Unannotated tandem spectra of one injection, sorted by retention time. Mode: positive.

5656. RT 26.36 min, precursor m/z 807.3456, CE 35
492.144:8 522.157:5 613.155:45 645.097:100 652.280:5 684.210:17 775.244:64

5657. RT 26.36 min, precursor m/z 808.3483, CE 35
492.143:6 522.165:5 613.211:52 614.185:22 645.167:94 646.160:30 652.199:5 684.211:18 685.357:5 775.177:100 776.177:48

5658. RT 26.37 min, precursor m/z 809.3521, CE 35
613.260:13 614.244:45 615.222:21 645.348:16 646.240:55 647.306:31 653.213:7 685.235:12 686.205:6 775.563:10 776.252:100 777.329:58

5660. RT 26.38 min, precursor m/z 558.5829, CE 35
456.310:11 462.398:83 465.696:13 471.696:100 503.377:17 509.409:7 546.965:22

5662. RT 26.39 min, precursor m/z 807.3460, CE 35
492.119:6 522.222:6 613.188:50 645.185:100 652.220:5 684.200:17 775.217:72

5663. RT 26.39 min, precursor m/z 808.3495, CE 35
492.203:4 522.181:5 613.228:54 614.245:19 645.182:94 646.207:22 652.206:6 684.191:19 685.323:5 775.267:100 776.259:36

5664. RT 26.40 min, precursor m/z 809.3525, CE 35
613.242:14 614.233:42 615.257:21 645.359:18 646.249:62 647.199:32 653.226:5 685.211:12 686.219:8 776.172:100 777.231:46

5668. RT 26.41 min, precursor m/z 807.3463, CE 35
492.226:5 522.309:6 613.207:50 645.162:100 652.233:6 684.162:21 775.233:79

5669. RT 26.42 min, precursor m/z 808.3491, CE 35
522.224:5 613.212:50 614.276:17 645.161:77 646.254:19 652.142:6 684.161:18 685.297:4 775.229:100 776.214:38

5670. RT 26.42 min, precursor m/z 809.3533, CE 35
613.262:10 614.244:42 615.226:10 645.279:15 646.174:56 647.164:8 653.248:6 685.267:12 776.197:100 777.290:26

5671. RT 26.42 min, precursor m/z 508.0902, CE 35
241.227:17 311.233:15 410.716:21 442.843:18 445.109:30 462.187:32 464.076:41 475.714:60 476.472:35 480.201:22 489.063:38 490.025:100 491.113:22 492.136:40

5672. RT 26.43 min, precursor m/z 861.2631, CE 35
534.214:8 546.111:10 576.222:8 666.201:5 667.132:36 697.987:15 699.083:100 706.190:7 738.201:38 739.209:5 828.265:12 829.179:38

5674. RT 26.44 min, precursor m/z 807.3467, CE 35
522.149:7 613.210:59 645.151:99 652.313:6 684.221:23 775.166:100

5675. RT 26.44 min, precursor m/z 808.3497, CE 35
522.167:4 613.219:46 614.301:16 645.163:64 646.207:17 652.122:5 684.161:15 775.213:100 776.225:43

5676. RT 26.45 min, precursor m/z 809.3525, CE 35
613.326:15 614.296:39 615.258:36 645.201:13 646.261:42 647.210:52 653.278:6 685.241:11 686.200:13 775.533:8 776.250:73 777.220:100

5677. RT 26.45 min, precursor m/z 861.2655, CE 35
534.158:8 546.122:8 576.061:8 667.097:39 699.082:100 706.241:5 737.572:5 738.181:22 829.062:43

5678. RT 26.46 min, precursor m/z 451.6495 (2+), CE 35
286.262:91 287.229:40 298.143:32 370.118:33 397.030:52 407.092:100 422.164:35 423.143:66 423.752:34 424.388:79 435.044:32 436.483:49 437.250:50 450.042:45

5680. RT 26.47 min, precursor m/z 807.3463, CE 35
522.162:5 613.219:44 645.113:69 652.184:5 684.162:15 775.304:100

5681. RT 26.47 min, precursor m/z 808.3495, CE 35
522.147:4 613.162:41 614.255:15 645.131:55 646.233:13 652.256:7 684.254:13 775.222:100 776.305:38

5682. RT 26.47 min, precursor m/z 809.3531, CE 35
613.482:12 614.248:28 615.179:29 645.293:8 646.227:32 647.157:38 685.215:8 686.225:9 775.505:6 776.255:61 777.239:100

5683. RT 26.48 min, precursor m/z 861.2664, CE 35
534.230:6 546.131:7 576.232:7 667.098:46 698.153:14 699.073:100 706.094:6 738.139:24 739.139:4 828.187:8 829.141:40

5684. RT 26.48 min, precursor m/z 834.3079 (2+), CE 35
645.030:16 670.277:12 671.233:22 695.904:19 752.245:21 793.973:25 801.540:10 802.453:28 807.187:100 808.157:18 859.209:10 860.172:44 861.321:24 1196.475:13

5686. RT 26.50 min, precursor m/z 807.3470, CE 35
613.266:38 645.221:41 652.221:6 684.178:11 775.201:100

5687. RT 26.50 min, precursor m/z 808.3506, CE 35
613.182:35 614.224:18 645.195:28 646.170:15 652.244:6 684.125:8 775.225:100 776.198:58

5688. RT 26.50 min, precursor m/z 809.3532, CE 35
613.415:8 614.394:20 615.236:23 645.227:6 646.203:14 647.280:29 685.198:6 686.209:7 775.430:6 776.363:40 777.231:100

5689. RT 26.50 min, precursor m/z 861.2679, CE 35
534.126:5 546.153:5 576.195:6 666.672:13 667.298:37 698.340:21 699.243:100 706.135:8 738.133:17 828.389:11 829.206:35

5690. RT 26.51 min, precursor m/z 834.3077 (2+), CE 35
670.272:30 671.264:70 681.860:27 695.793:29 738.555:28 752.268:40 753.024:22 793.791:61 802.548:90 807.172:100 808.265:33 860.285:27 861.245:27 1196.553:30

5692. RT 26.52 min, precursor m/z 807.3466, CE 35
613.175:37 645.111:28 652.190:5 684.256:8 775.229:100

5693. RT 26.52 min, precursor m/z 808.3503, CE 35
613.195:30 614.213:9 645.154:24 646.154:5 652.221:4 684.226:7 775.256:100 776.330:32

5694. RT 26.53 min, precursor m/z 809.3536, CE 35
613.181:9 614.231:20 615.205:22 645.152:5 646.143:13 647.148:21 654.219:5 686.243:5 775.669:10 776.444:51 777.272:100

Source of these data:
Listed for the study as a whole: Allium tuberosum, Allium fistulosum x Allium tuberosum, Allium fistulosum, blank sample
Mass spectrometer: LTQ-FT (Thermo Fisher Scientific)
Sample: organism: Allium fistulosum x Allium tuberosum; tissue: leaf; cultivar: Nakamidori
Project: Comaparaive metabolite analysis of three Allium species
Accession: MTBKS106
